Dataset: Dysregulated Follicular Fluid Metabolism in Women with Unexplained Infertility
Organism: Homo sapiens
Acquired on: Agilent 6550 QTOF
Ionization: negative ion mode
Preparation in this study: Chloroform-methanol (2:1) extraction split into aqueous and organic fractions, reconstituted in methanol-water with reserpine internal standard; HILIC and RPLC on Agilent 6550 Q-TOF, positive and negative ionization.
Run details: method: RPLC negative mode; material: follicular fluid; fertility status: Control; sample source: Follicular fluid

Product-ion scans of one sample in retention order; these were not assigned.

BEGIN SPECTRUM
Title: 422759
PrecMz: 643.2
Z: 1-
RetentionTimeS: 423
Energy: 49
#m/z	rel. int.
117.0	42.1
124.0	34.9
127.0	100.0
150.9	45.5
157.8	37.3
160.8	57.6
162.8	38.9
163.0	41.1
165.0	46.0
183.8	38.2
231.0	34.8
233.0	67.4
251.0	75.8
259.9	38.2
275.0	35.2
291.0	37.8
305.0	35.2
310.0	44.2
335.0	34.9
356.0	36.1
360.2	39.7
592.2	35.5
END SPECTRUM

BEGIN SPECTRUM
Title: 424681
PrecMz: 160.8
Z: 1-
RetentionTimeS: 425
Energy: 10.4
#m/z	rel. int.
116.9	8.0
118.9	25.3
119.0	12.6
141.0	16.8
143.9	11.2
160.8	9.8
160.8	100.0
END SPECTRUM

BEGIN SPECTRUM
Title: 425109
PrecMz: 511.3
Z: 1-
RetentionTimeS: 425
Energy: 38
#m/z	rel. int.
112.0	11.7
113.0	14.1
113.0	54.1
117.0	7.9
132.0	5.4
175.0	6.5
256.0	5.8
265.0	9.9
265.1	6.4
267.1	5.6
268.1	5.9
279.0	5.5
281.0	5.9
297.0	11.2
299.2	5.7
304.9	8.6
311.0	5.5
317.0	10.5
331.0	5.7
393.0	7.5
511.2	20.9
511.3	100.0
END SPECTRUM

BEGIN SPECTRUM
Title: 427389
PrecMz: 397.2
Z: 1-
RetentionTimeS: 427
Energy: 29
#m/z	rel. int.
141.0	8.4
186.0	6.4
191.0	7.0
203.0	6.3
211.0	6.9
212.0	6.8
229.0	7.7
251.1	6.5
253.0	7.1
253.0	22.2
273.0	6.4
289.0	8.1
291.0	19.2
317.0	7.0
319.0	7.9
329.0	7.1
339.0	6.3
341.0	12.3
349.0	8.6
350.9	6.5
357.0	10.2
397.2	100.0
END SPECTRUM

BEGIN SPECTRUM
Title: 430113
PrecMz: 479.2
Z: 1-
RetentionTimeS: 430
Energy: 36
#m/z	rel. int.
113.0	40.6
131.0	24.1
170.9	100.0
172.9	84.8
206.9	32.0
208.9	36.0
227.0	24.3
229.0	24.0
269.0	26.3
279.0	24.1
279.0	30.8
295.0	24.5
297.0	29.2
317.0	37.4
318.9	26.4
319.0	25.9
329.0	47.6
335.0	31.6
353.0	35.7
367.1	28.6
369.0	23.8
423.0	39.4
END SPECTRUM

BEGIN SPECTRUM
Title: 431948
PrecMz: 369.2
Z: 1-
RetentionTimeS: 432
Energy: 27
#m/z	rel. int.
115.7	1.0
153.0	0.8
189.0	1.2
193.0	2.3
213.0	1.0
245.8	1.9
247.0	1.3
249.0	1.1
253.0	4.3
282.9	1.1
293.0	1.1
297.9	1.3
302.9	2.0
305.0	2.6
318.0	1.2
328.9	1.1
329.0	1.0
339.2	1.3
343.0	2.6
348.9	1.6
369.0	1.7
369.2	100.0
END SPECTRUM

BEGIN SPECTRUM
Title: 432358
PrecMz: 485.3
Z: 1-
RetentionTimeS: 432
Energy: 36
#m/z	rel. int.
111.1	41.7
122.0	45.2
123.0	43.0
126.0	69.5
170.9	53.9
170.9	46.6
181.0	55.4
200.2	91.6
217.0	62.5
229.0	62.8
253.0	44.4
261.0	51.6
267.0	100.0
279.0	45.0
291.2	54.4
317.0	55.3
317.0	55.1
324.0	79.7
340.9	51.5
364.9	52.9
369.2	92.4
383.0	52.3
END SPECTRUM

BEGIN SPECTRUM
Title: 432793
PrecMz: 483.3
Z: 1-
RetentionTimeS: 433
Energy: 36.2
#m/z	rel. int.
129.0	41.9
153.0	32.0
199.2	66.6
221.0	30.1
259.0	31.3
259.0	35.8
291.0	37.8
303.0	29.5
309.1	29.9
323.0	46.5
329.0	33.7
331.2	42.8
343.0	30.5
356.9	34.5
367.2	49.0
369.2	56.7
370.2	38.0
397.0	39.3
399.3	36.8
400.3	37.1
448.2	35.5
448.3	100.0
END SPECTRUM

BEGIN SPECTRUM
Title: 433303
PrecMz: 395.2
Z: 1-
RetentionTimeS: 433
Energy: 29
#m/z	rel. int.
129.0	4.6
189.0	5.7
199.0	4.6
204.0	4.6
241.0	4.9
249.1	5.4
249.1	4.4
277.0	4.9
291.0	11.8
305.0	5.0
307.0	5.4
308.0	4.8
315.0	13.0
317.0	4.6
326.9	4.6
329.0	8.5
339.1	4.9
355.0	6.7
357.0	5.5
378.9	6.5
395.1	38.8
395.2	100.0
END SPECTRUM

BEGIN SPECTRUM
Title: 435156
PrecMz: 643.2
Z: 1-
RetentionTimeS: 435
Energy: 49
#m/z	rel. int.
137.0	64.7
144.8	48.9
154.9	35.6
160.8	25.0
161.0	25.5
191.1	47.4
197.0	100.0
235.0	30.2
249.1	26.3
291.0	29.1
294.1	31.0
327.0	41.4
335.1	38.4
359.0	45.2
371.9	35.5
380.1	28.4
390.9	31.9
397.1	34.3
425.0	29.0
495.0	33.4
503.0	42.4
592.2	33.2
END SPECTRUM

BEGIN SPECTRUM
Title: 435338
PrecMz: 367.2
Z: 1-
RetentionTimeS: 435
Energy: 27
#m/z	rel. int.
101.0	4.5
133.0	5.3
156.4	4.7
178.7	6.3
191.0	4.3
202.0	4.5
260.0	6.0
263.0	4.0
263.2	4.7
280.9	6.1
290.8	9.1
291.0	3.8
307.0	7.2
307.0	9.6
309.0	4.1
329.0	6.9
330.0	7.2
330.9	3.8
332.8	7.2
367.0	4.9
367.1	100.0
367.2	6.3
END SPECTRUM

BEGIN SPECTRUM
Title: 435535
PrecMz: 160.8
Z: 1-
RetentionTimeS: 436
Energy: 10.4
#m/z	rel. int.
143.0	9.4
143.9	34.1
160.8	77.6
160.8	100.0
END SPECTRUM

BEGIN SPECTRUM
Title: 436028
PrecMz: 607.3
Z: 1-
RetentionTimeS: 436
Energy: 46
#m/z	rel. int.
113.0	10.2
123.0	11.8
137.0	100.0
138.0	17.3
152.0	51.9
153.0	24.2
167.0	13.8
167.1	89.2
181.0	15.9
181.0	40.4
182.0	16.6
183.0	9.9
196.0	13.1
197.0	26.9
211.1	81.7
212.1	14.6
272.9	10.6
365.0	16.3
380.1	10.9
380.2	18.4
381.2	14.8
577.2	18.6
END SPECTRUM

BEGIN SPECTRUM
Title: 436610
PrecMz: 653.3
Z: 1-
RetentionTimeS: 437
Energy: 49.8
#m/z	rel. int.
137.0	100.0
138.0	9.5
139.0	12.4
152.0	35.4
153.0	15.8
167.1	43.7
168.1	13.0
181.0	22.8
181.0	47.4
185.0	10.2
197.0	32.1
211.1	90.4
212.1	16.7
236.1	9.6
357.0	11.1
380.2	20.9
577.1	10.8
577.2	19.1
578.2	9.6
592.1	10.2
592.2	44.7
593.2	10.2
END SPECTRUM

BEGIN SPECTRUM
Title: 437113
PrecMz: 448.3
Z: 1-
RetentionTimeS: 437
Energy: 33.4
#m/z	rel. int.
115.1	4.5
135.0	4.5
143.1	4.0
149.0	3.9
194.0	3.7
217.0	3.7
230.7	5.4
301.2	5.9
301.2	4.6
305.0	4.6
307.0	4.0
331.2	14.0
332.2	4.3
341.0	4.2
386.3	5.3
386.3	12.9
387.3	4.8
387.3	4.8
389.0	4.6
391.0	5.7
448.1	9.6
448.3	100.0
END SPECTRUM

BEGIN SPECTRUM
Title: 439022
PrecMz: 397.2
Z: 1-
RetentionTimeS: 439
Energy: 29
#m/z	rel. int.
122.3	7.4
129.0	3.6
145.0	3.0
193.0	2.9
198.9	2.6
219.0	2.9
221.0	3.5
255.0	2.8
267.0	2.7
269.0	3.0
291.0	6.3
293.0	2.6
295.0	3.7
311.0	3.3
318.0	3.8
329.0	5.0
341.1	3.2
357.0	3.2
377.0	2.9
379.0	4.4
397.1	3.1
397.2	100.0
END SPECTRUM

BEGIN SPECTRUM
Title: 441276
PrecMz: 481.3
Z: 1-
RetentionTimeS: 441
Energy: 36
#m/z	rel. int.
113.0	20.6
113.0	49.3
115.0	18.5
115.1	19.9
152.0	32.2
172.9	22.0
183.0	19.6
199.1	20.5
229.0	20.4
243.0	20.2
291.0	38.8
307.0	19.6
317.0	17.8
331.2	21.3
331.2	75.2
339.0	22.3
340.9	20.6
341.0	18.1
399.2	27.3
399.3	45.6
448.2	25.9
448.3	100.0
END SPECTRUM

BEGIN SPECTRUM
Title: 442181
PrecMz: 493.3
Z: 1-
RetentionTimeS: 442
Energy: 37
#m/z	rel. int.
113.0	5.7
113.0	45.6
115.1	67.4
117.1	9.2
129.0	6.8
153.0	5.9
156.9	5.5
228.9	5.6
265.0	5.8
271.2	38.8
272.2	8.9
301.2	6.3
331.2	10.9
331.2	100.0
332.2	10.7
332.2	28.5
339.0	5.2
343.2	8.6
344.2	7.8
399.3	78.0
400.2	6.2
400.3	26.2
END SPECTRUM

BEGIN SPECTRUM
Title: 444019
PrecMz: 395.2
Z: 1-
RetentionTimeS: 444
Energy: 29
#m/z	rel. int.
151.0	3.8
151.9	2.0
163.0	2.3
170.8	6.5
174.3	1.7
251.0	3.0
259.0	2.1
267.0	3.9
273.0	4.2
274.2	1.7
277.1	2.3
290.9	1.7
297.0	1.5
329.0	1.5
339.1	2.6
342.0	1.6
355.0	2.6
359.0	3.0
366.9	1.7
367.2	3.1
380.2	2.1
395.2	100.0
END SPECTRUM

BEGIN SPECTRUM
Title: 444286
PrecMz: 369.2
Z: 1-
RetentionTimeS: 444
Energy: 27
#m/z	rel. int.
101.4	2.0
111.0	1.3
131.0	2.9
155.5	2.7
156.1	2.2
157.5	1.3
163.7	2.2
167.0	1.1
215.0	1.4
230.0	1.8
265.0	3.2
267.0	1.1
298.0	1.9
302.9	1.5
305.0	2.0
310.9	2.0
313.0	1.3
325.2	1.9
331.0	2.0
369.0	1.7
369.2	100.0
369.2	2.1
END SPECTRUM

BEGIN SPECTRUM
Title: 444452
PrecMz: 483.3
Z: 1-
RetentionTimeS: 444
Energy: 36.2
#m/z	rel. int.
103.0	19.1
115.1	50.6
115.1	23.0
199.2	36.1
229.0	25.0
247.0	18.4
254.8	16.3
302.9	17.9
303.0	19.6
331.2	23.1
331.2	56.5
364.1	18.2
369.2	17.7
386.9	19.9
399.3	29.1
405.2	18.1
427.2	23.0
448.2	30.3
448.3	87.3
448.3	100.0
449.3	23.7
450.3	18.2
END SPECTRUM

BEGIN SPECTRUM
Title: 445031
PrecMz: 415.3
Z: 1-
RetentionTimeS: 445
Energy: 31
#m/z	rel. int.
109.0	10.2
115.1	83.0
116.1	13.6
131.0	8.1
255.0	7.5
265.0	7.6
291.0	18.1
307.0	7.1
317.0	7.6
317.2	11.9
329.0	7.5
331.2	100.0
332.2	46.8
357.0	10.3
379.0	10.7
387.2	11.3
387.2	8.5
387.3	8.3
388.3	9.6
415.2	22.7
415.2	60.2
415.3	32.1
END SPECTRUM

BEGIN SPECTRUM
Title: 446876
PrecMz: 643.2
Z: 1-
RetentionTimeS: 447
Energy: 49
#m/z	rel. int.
100.9	90.0
110.7	26.1
127.9	38.3
129.4	30.5
138.0	40.8
149.1	39.4
179.0	30.6
183.0	25.0
200.9	27.8
229.0	31.0
255.0	28.9
260.0	100.0
277.0	27.5
289.0	44.0
312.0	65.2
366.0	48.9
372.0	91.7
379.2	33.6
447.1	29.0
447.1	54.7
547.0	52.1
593.2	34.8
END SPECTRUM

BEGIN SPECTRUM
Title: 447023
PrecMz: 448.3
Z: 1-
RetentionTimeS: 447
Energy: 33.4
#m/z	rel. int.
136.0	2.8
139.1	2.7
192.3	8.1
241.0	5.3
265.0	3.1
273.0	4.4
279.0	2.7
292.9	3.0
303.0	4.0
331.2	7.9
332.2	3.6
384.3	3.9
385.3	3.3
386.2	5.6
386.3	7.1
386.3	18.0
387.3	3.3
387.3	3.7
388.3	3.8
404.3	3.2
448.1	5.6
448.3	100.0
END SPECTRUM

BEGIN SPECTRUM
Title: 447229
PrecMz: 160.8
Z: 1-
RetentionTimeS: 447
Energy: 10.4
#m/z	rel. int.
115.0	6.6
119.0	14.3
127.9	12.5
160.8	100.0
161.0	1.6
END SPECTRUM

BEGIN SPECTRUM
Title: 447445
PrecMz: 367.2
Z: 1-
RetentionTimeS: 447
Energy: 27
#m/z	rel. int.
116.9	4.4
129.0	3.6
135.0	3.8
157.5	4.4
159.1	4.7
162.8	4.8
176.1	3.9
185.1	3.1
195.0	4.0
225.1	3.0
228.9	3.9
254.9	5.4
265.4	3.1
296.9	2.9
309.0	5.8
319.9	5.4
321.0	3.2
329.0	10.1
353.9	4.5
367.0	3.9
367.1	4.6
367.2	100.0
END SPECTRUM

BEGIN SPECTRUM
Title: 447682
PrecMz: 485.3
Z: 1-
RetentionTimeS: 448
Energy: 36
#m/z	rel. int.
113.0	38.6
115.1	31.2
154.9	18.5
160.8	24.7
162.8	29.0
169.0	24.6
205.0	27.9
301.0	24.8
303.0	30.2
321.0	21.4
323.0	26.0
323.0	18.6
330.9	19.7
350.0	22.0
399.3	18.7
400.3	26.3
448.3	45.8
448.3	100.0
449.2	36.5
449.3	27.5
449.3	69.5
450.3	34.8
END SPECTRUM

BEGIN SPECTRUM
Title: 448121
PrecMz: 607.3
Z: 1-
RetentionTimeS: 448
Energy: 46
#m/z	rel. int.
122.0	21.0
123.0	17.8
137.0	100.0
138.0	26.3
152.0	13.0
152.0	67.5
167.0	28.3
167.1	42.0
168.0	12.2
181.0	48.7
182.0	25.0
197.0	18.6
203.0	12.1
211.1	68.2
212.1	26.1
261.1	12.2
343.0	11.9
355.0	11.3
380.2	16.3
577.2	12.5
578.2	11.9
592.2	12.9
END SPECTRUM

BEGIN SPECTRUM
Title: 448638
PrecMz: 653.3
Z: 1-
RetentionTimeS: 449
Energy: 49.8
#m/z	rel. int.
107.0	12.5
137.0	36.6
137.0	96.8
152.0	24.3
167.1	54.9
168.0	11.7
168.1	13.8
181.0	25.1
181.0	69.1
182.0	14.1
197.0	16.0
197.0	16.2
211.0	16.5
211.1	100.0
214.0	13.5
291.0	11.5
327.0	13.8
380.2	29.0
488.1	12.7
577.2	32.8
578.2	14.9
592.2	25.2
END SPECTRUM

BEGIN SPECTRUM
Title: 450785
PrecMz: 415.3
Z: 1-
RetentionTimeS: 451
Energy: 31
#m/z	rel. int.
100.9	8.0
115.1	47.7
141.9	7.8
142.4	8.2
229.0	6.1
229.0	8.1
249.0	5.5
267.0	7.4
273.0	7.5
279.0	8.3
283.0	6.6
291.0	6.5
295.0	5.3
311.0	5.4
314.0	5.8
317.2	8.3
331.2	100.0
332.2	12.3
332.2	25.9
387.3	10.0
415.2	32.6
415.3	18.5
END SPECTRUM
